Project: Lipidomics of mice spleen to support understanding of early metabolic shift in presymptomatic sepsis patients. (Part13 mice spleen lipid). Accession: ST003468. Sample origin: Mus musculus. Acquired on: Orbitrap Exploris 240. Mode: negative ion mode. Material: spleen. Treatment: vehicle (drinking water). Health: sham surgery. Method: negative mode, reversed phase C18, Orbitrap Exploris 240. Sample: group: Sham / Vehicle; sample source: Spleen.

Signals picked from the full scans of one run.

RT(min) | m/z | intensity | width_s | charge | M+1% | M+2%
6.20 | 977.133 | 1.7e6 | 12 | 1 | 84 | 48
6.22 | 949.177 | 8.0e6 | 12 | 1 | 52 | -
6.24 | 958.072 | 5.2e6 | 14 | 1 | 67 | 56
6.24 | 967.103 | 3.3e6 | 13 | - | - | -
6.25 | 956.073 | 4.0e6 | 14 | 1 | 80 | -
6.25 | 970.099 | 1.8e6 | 13 | - | - | -
6.30 | 828.094 | 2.4e6 | 7 | 1 | 81 | 53
6.31 | 729.177 | 1.0e8 | 7 | 1 | 69 | 54
6.31 | 593.122 | 4.7e7 | 7 | 1 | 56 | 39
6.31 | 683.172 | 2.0e7 | 7 | 1 | 67 | 51
6.31 | 719.149 | 1.7e7 | 7 | 1 | 59 | 74
6.31 | 797.165 | 1.1e7 | 8 | 1 | 64 | -
6.31 | 818.065 | 7.8e6 | 7 | 1 | 65 | 84
6.31 | 808.037 | 7.0e6 | 6 | 1 | 69 | 104
6.31 | 746.167 | 6.2e6 | 7 | 1 | 65 | 47
6.31 | 521.082 | 3.7e6 | 7 | 1 | 41 | 29
6.31 | 611.132 | 2.6e6 | 7 | 1 | 56 | 37
6.33 | 799.142 | 7.9e6 | 6 | 1 | 70 | 61
6.36 | 826.559 | 4.7e6 | 7 | 1 | 46 | 14
6.36 | 817.157 | 2.9e6 | 6 | 1 | 71 | 62
6.43 | 206.973 | 2.0e6 | 11 | 1 | 5 | -
6.52 | 773.533 | 2.7e6 | 6 | 1 | 41 | 15
6.52 | 755.174 | 2.3e6 | 8 | - | - | -
6.53 | 799.138 | 1.9e7 | 8 | - | - | -
6.53 | 818.065 | 1.8e7 | 8 | 1 | 64 | 77
6.53 | 810.035 | 1.0e7 | 7 | 1 | 50 | 41
6.53 | 801.139 | 9.7e6 | 8 | 1 | 51 | 27
6.53 | 808.037 | 8.9e6 | 7 | 1 | 69 | -
6.53 | 749.167 | 1.8e6 | 8 | 1 | 53 | 50
6.53 | 724.144 | 1.6e6 | 7 | 1 | 39 | -
6.54 | 746.168 | 7.4e6 | 8 | 1 | 68 | 50
6.54 | 762.507 | 2.3e6 | 5 | 1 | 49 | -
6.56 | 719.149 | 1.5e7 | 8 | 1 | 60 | 80
6.56 | 800.140 | 1.2e7 | 8 | - | - | -
6.56 | 828.094 | 9.7e6 | 8 | 1 | 72 | 55
6.56 | 202.079 | 7.0e6 | 7 | 1 | 14 | -
6.56 | 729.177 | 6.7e6 | 8 | 1 | 70 | 47
6.56 | 798.165 | 5.6e6 | 9 | - | - | -
6.56 | 203.087 | 2.4e6 | 7 | - | - | -
6.56 | 594.184 | 1.8e6 | 6 | - | - | -
6.56 | 756.175 | 1.6e6 | 7 | - | - | -
6.57 | 593.122 | 4.0e8 | 7 | 1 | 57 | 42
6.57 | 683.172 | 6.5e7 | 7 | 1 | 65 | 52
6.57 | 639.127 | 1.3e7 | 6 | 1 | 55 | 43
6.57 | 740.546 | 2.0e6 | 6 | 1 | 47 | -
6.59 | 521.082 | 3.0e6 | 6 | 1 | 55 | 35
6.60 | 797.165 | 7.7e6 | 10 | - | - | -
6.60 | 687.169 | 5.7e6 | 7 | 1 | 34 | -
6.63 | 550.183 | 2.5e6 | 6 | 1 | 29 | 12
6.65 | 546.189 | 8.0e6 | 7 | 1 | 35 | 102
6.66 | 556.218 | 4.1e6 | 6 | 1 | 32 | 65
6.66 | 591.329 | 2.6e6 | 7 | - | - | -
6.66 | 600.225 | 1.7e6 | 6 | 1 | 44 | 67
6.67 | 547.322 | 1.9e6 | 6 | 1 | 32 | 8
6.68 | 206.973 | 1.0e7 | 9 | 1 | 5 | 2
6.75 | 939.160 | 2.4e6 | 7 | 1 | 85 | 81
6.75 | 815.552 | 1.5e6 | 8 | 1 | 49 | 15
6.78 | 747.565 | 1.4e7 | 7 | 1 | 45 | 12
6.78 | 817.157 | 2.6e6 | 6 | 1 | 79 | 64
6.82 | 850.560 | 6.7e6 | 8 | 1 | 53 | 21
6.85 | 893.155 | 3.7e6 | 20 | 1 | 85 | 78
6.90 | 750.529 | 2.8e6 | 8 | 1 | 44 | 12
7.06 | 834.528 | 8.1e6 | 8 | 1 | 53 | 15
7.18 | 776.544 | 6.3e6 | 10 | 1 | 45 | 12
7.18 | 898.087 | 3.0e6 | 6 | 1 | 60 | 50
7.18 | 896.089 | 2.7e6 | 6 | 1 | 69 | -
7.19 | 887.193 | 6.3e6 | 7 | 1 | 74 | 58
7.19 | 906.118 | 3.0e6 | 7 | 1 | 72 | 85
7.27 | 885.549 | 2.3e7 | 7 | 1 | 53 | 16
7.34 | 826.560 | 3.6e7 | 8 | 1 | 50 | 14
7.34 | 762.507 | 7.4e6 | 8 | 1 | 46 | 13
7.34 | 894.546 | 2.2e6 | 10 | 1 | 49 | 18
7.43 | 746.512 | 1.7e6 | 8 | - | - | -
7.51 | 896.186 | 3.2e6 | 7 | 1 | 79 | 72
7.51 | 903.153 | 3.1e6 | 6 | 1 | 84 | 67
7.51 | 923.078 | 1.9e6 | 6 | - | - | -
7.51 | 747.517 | 1.7e6 | 11 | - | - | -
7.52 | 947.181 | 7.4e6 | 8 | 1 | 87 | 72
7.52 | 932.105 | 5.3e6 | 7 | 1 | 81 | 73
7.52 | 924.076 | 2.3e6 | 6 | 1 | 65 | 40
7.52 | 922.076 | 2.1e6 | 6 | - | - | -
7.53 | 852.575 | 1.0e7 | 10 | 1 | 54 | 16
7.53 | 833.189 | 9.1e6 | 8 | 1 | 80 | -
7.53 | 869.165 | 7.4e6 | 8 | 1 | 78 | 100
7.53 | 788.523 | 4.0e6 | 10 | 1 | 49 | 16
7.53 | 836.187 | 3.3e6 | 8 | - | - | -
7.55 | 202.079 | 2.9e6 | 13 | 1 | 13 | -
7.57 | 743.139 | 1.1e8 | 8 | 1 | 70 | 59
7.57 | 789.144 | 6.1e6 | 8 | 1 | 72 | 62
7.57 | 815.178 | 2.5e6 | 8 | - | - | -
7.57 | 816.179 | 2.1e6 | 8 | - | - | -
7.57 | 837.186 | 1.6e6 | 8 | 1 | 40 | -
7.58 | 810.528 | 9.3e6 | 8 | 1 | 52 | 17
7.58 | 727.108 | 3.1e6 | 7 | 1 | 68 | 58
7.59 | 817.156 | 6.0e6 | 7 | 1 | 74 | 59
7.59 | 744.563 | 1.7e6 | 7 | 1 | 48 | 9
7.60 | 803.196 | 6.1e6 | 6 | 1 | 71 | 62
7.63 | 802.560 | 3.7e7 | 9 | 1 | 50 | 14
7.64 | 870.547 | 2.3e6 | 10 | 1 | 57 | 16
7.66 | 595.101 | 1.2e7 | 7 | 1 | 53 | 37
